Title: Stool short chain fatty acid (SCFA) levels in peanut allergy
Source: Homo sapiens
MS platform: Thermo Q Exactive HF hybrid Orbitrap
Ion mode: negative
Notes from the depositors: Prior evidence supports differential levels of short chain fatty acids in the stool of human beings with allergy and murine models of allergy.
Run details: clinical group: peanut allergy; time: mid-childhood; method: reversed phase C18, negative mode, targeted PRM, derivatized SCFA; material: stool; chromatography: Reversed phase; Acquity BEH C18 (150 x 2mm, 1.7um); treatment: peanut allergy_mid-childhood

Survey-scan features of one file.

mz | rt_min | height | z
224.9213 | 4.20 | 2.8e4 | -
231.8538 | 4.20 | 1.3e4 | -
333.9297 | 4.20 | 8.8e3 | -
153.9325 | 4.20 | 2.9e4 | -
163.9407 | 4.20 | 2.8e4 | -
309.8799 | 4.20 | 2.1e4 | -
302.8992 | 4.20 | 1.5e4 | -
287.7762 | 4.20 | 1.2e4 | -
333.8983 | 4.20 | 9.4e3 | -
174.8283 | 4.20 | 8.7e3 | -
243.8783 | 4.20 | 8.2e3 | -
276.9919 | 4.20 | 8.0e3 | -
344.8223 | 4.21 | 1.4e4 | -
278.8536 | 4.21 | 1.3e4 | -
273.9236 | 4.21 | 1.1e4 | -
369.9062 | 4.21 | 8.3e3 | -
192.8807 | 4.21 | 7.7e3 | -
396.8917 | 4.21 | 2.0e4 | -
420.8600 | 4.21 | 1.6e4 | -
242.8747 | 4.21 | 1.4e4 | -
267.8872 | 4.21 | 1.2e4 | -
159.0655 | 4.21 | 9.9e3 | -
253.9037 | 4.21 | 9.4e3 | -
325.8444 | 4.21 | 7.8e3 | -
228.8961 | 4.21 | 6.6e3 | -
223.9021 | 4.22 | 3.3e4 | -
314.8510 | 4.22 | 2.4e4 | -
193.9263 | 4.22 | 1.9e4 | -
186.9139 | 4.22 | 1.5e4 | -
295.8821 | 4.22 | 1.3e4 | -
191.8673 | 4.22 | 1.1e4 | -
248.9188 | 4.22 | 1.0e4 | -
363.8699 | 4.22 | 8.8e3 | -
212.9789 | 4.22 | 8.5e3 | -
203.8793 | 4.22 | 8.3e3 | -
319.8879 | 4.22 | 7.4e3 | -
384.9360 | 4.22 | 7.0e3 | -
235.9921 | 4.23 | 3.1e4 | -
235.8633 | 4.23 | 3.0e4 | -
282.9539 | 4.23 | 2.7e4 | -
201.9058 | 4.23 | 2.4e4 | -
321.9039 | 4.23 | 2.0e4 | -
239.8872 | 4.23 | 1.1e4 | -
216.9370 | 4.23 | 9.7e3 | -
301.9346 | 4.23 | 9.7e3 | -
298.9405 | 4.23 | 9.2e3 | -
254.8803 | 4.23 | 9.1e3 | -
327.8597 | 4.23 | 8.6e3 | -
196.9466 | 4.23 | 8.6e3 | -
205.8918 | 4.23 | 7.0e3 | -
488.8293 | 4.23 | 1.8e4 | -
283.9544 | 4.23 | 1.4e4 | -
358.8107 | 4.23 | 1.3e4 | -
185.0062 | 4.23 | 7.3e3 | -
319.8100 | 4.24 | 2.3e4 | -
242.8874 | 4.24 | 1.1e4 | -
229.9011 | 4.24 | 9.1e3 | -
191.0186 | 4.24 | 7.6e3 | -
234.8560 | 4.24 | 7.1e3 | -
223.9021 | 4.24 | 3.1e4 | -
179.8918 | 4.24 | 9.7e3 | -
177.9404 | 4.24 | 8.3e3 | -
174.8633 | 4.25 | 1.8e4 | -
392.8469 | 4.25 | 1.5e4 | -
283.9296 | 4.25 | 1.1e4 | -
237.9076 | 4.25 | 1.1e4 | -
262.8548 | 4.25 | 8.5e3 | -
188.9512 | 4.25 | 8.2e3 | -
339.9087 | 4.25 | 2.5e4 | -
292.9093 | 4.25 | 1.3e4 | -
390.8749 | 4.25 | 8.8e3 | -
267.8077 | 4.25 | 7.7e3 | -
239.1289 | 4.25 | 6.8e3 | -
159.9384 | 4.26 | 1.1e4 | -
259.9100 | 4.26 | 8.9e3 | -
240.9287 | 4.26 | 8.3e3 | -
174.9144 | 4.26 | 7.7e3 | -
367.9069 | 4.26 | 6.7e3 | -
207.7836 | 4.26 | 5.9e3 | -
308.8753 | 4.26 | 8.8e3 | -
342.8437 | 4.27 | 1.1e4 | -
157.9305 | 4.27 | 1.0e4 | -
161.9250 | 4.27 | 7.9e3 | -
291.8749 | 4.27 | 1.3e4 | -
418.8464 | 4.27 | 1.1e4 | -
247.8850 | 4.27 | 8.5e3 | -
199.9359 | 4.27 | 8.0e3 | -
159.9812 | 4.27 | 8.0e3 | -
254.9171 | 4.27 | 7.8e3 | -
156.9150 | 4.27 | 7.8e3 | -
232.9149 | 4.28 | 2.6e4 | -
375.8784 | 4.28 | 1.5e4 | -
223.9179 | 4.28 | 9.8e3 | -
202.9970 | 4.28 | 8.0e3 | -
307.9167 | 4.28 | 8.0e3 | -
173.8707 | 4.28 | 7.9e3 | -
363.8763 | 4.28 | 7.7e3 | -
333.9297 | 4.28 | 7.4e3 | -
269.9263 | 4.28 | 1.5e4 | -
300.9025 | 4.28 | 1.2e4 | -
176.9515 | 4.28 | 8.8e3 | -
369.8615 | 4.28 | 7.9e3 | -
178.8148 | 4.28 | 7.7e3 | -
229.8743 | 4.29 | 3.1e4 | -
291.0078 | 4.29 | 1.0e4 | -
277.9067 | 4.29 | 7.8e3 | -
210.8339 | 4.29 | 6.5e3 | -
205.7874 | 4.29 | 6.4e3 | -
235.8631 | 4.29 | 3.2e4 | -
353.8565 | 4.29 | 1.5e4 | -
218.8688 | 4.29 | 1.1e4 | -
443.8660 | 4.29 | 9.0e3 | -
191.0174 | 4.29 | 7.8e3 | -
492.8063 | 4.29 | 6.2e3 | -
286.9127 | 4.30 | 1.7e4 | -
297.8464 | 4.30 | 1.0e4 | -
359.8716 | 4.30 | 1.0e4 | -
243.8783 | 4.30 | 8.7e3 | -
227.9014 | 4.30 | 1.2e4 | -
269.9820 | 4.30 | 8.1e3 | -
200.9192 | 4.30 | 6.4e3 | -
343.8675 | 4.30 | 2.6e4 | -
446.7667 | 4.30 | 1.5e4 | -
316.8492 | 4.30 | 1.4e4 | -
266.9242 | 4.30 | 6.5e3 | -
254.0784 | 4.30 | 6.4e3 | -
264.9347 | 4.30 | 5.8e3 | -
309.8704 | 4.31 | 2.8e4 | -
237.9248 | 4.31 | 1.9e4 | -
253.0107 | 4.31 | 6.7e3 | -
194.8554 | 4.31 | 1.4e4 | -
172.8314 | 4.31 | 9.7e3 | -
390.8750 | 4.31 | 8.1e3 | -
173.8707 | 4.31 | 6.6e3 | -
207.8791 | 4.32 | 1.2e4 | -
321.9429 | 4.32 | 1.1e4 | -
205.8920 | 4.32 | 8.1e3 | -
174.8281 | 4.32 | 7.4e3 | -
293.8852 | 4.32 | 3.2e4 | -
306.9196 | 4.32 | 1.1e4 | -
190.9210 | 4.32 | 8.8e3 | -
301.9186 | 4.33 | 3.2e4 | -
207.9839 | 4.33 | 2.0e4 | -
155.9307 | 4.33 | 1.4e4 | -
287.9129 | 4.33 | 1.3e4 | -
243.9264 | 4.33 | 1.2e4 | -
359.8531 | 4.33 | 9.4e3 | -
333.8983 | 4.33 | 8.9e3 | -
192.9760 | 4.33 | 7.1e3 | -
227.9668 | 4.33 | 6.2e3 | -
215.8866 | 4.33 | 2.2e4 | -
179.8918 | 4.33 | 1.2e4 | -
166.9426 | 4.33 | 8.9e3 | -
211.9180 | 4.33 | 6.6e3 | -
248.9804 | 4.33 | 9.5e3 | -
355.8940 | 4.33 | 8.8e3 | -
355.8559 | 4.33 | 8.1e3 | -
235.0036 | 4.33 | 7.9e3 | -
228.8971 | 4.33 | 7.2e3 | -
232.8588 | 4.34 | 8.2e3 | -
264.8895 | 4.34 | 7.8e3 | -
195.9067 | 4.34 | 1.6e4 | -
443.8661 | 4.34 | 1.2e4 | -
218.9822 | 4.34 | 1.1e4 | -
255.9186 | 4.34 | 8.9e3 | -
272.8992 | 4.34 | 8.6e3 | -
298.9404 | 4.34 | 8.2e3 | -
277.9369 | 4.34 | 7.5e3 | -
191.0192 | 4.34 | 6.4e3 | -
204.9367 | 4.35 | 9.5e3 | -
176.8587 | 4.35 | 7.1e3 | -
301.9347 | 4.35 | 1.0e4 | -
301.8240 | 4.35 | 9.5e3 | -
369.9061 | 4.35 | 9.1e3 | -
266.9242 | 4.35 | 7.4e3 | -
177.9404 | 4.35 | 7.2e3 | -
261.8620 | 4.35 | 6.2e3 | -
291.8654 | 4.36 | 2.5e4 | -
228.9636 | 4.36 | 8.5e3 | -
154.8977 | 4.36 | 7.2e3 | -
319.8879 | 4.36 | 6.9e3 | -
173.9440 | 4.36 | 6.4e3 | -
397.8264 | 4.36 | 1.7e4 | -
200.9329 | 4.36 | 7.4e3 | -
161.0448 | 4.36 | 7.4e3 | -
173.9958 | 4.36 | 7.3e3 | -
228.9421 | 4.36 | 5.9e3 | -
239.1229 | 4.37 | 1.1e4 | -
289.0241 | 4.37 | 8.9e3 | -
424.8188 | 4.37 | 2.3e4 | -
255.0264 | 4.37 | 9.6e3 | -
203.8793 | 4.37 | 7.6e3 | -
429.8600 | 4.37 | 7.2e3 | -
255.8819 | 4.37 | 6.8e3 | -
161.9250 | 4.37 | 6.4e3 | -
225.0076 | 4.37 | 5.9e3 | -
353.8575 | 4.37 | 1.6e4 | -
236.0014 | 4.37 | 1.2e4 | -
191.0180 | 4.37 | 8.2e3 | -
197.0428 | 4.37 | 6.5e3 | -
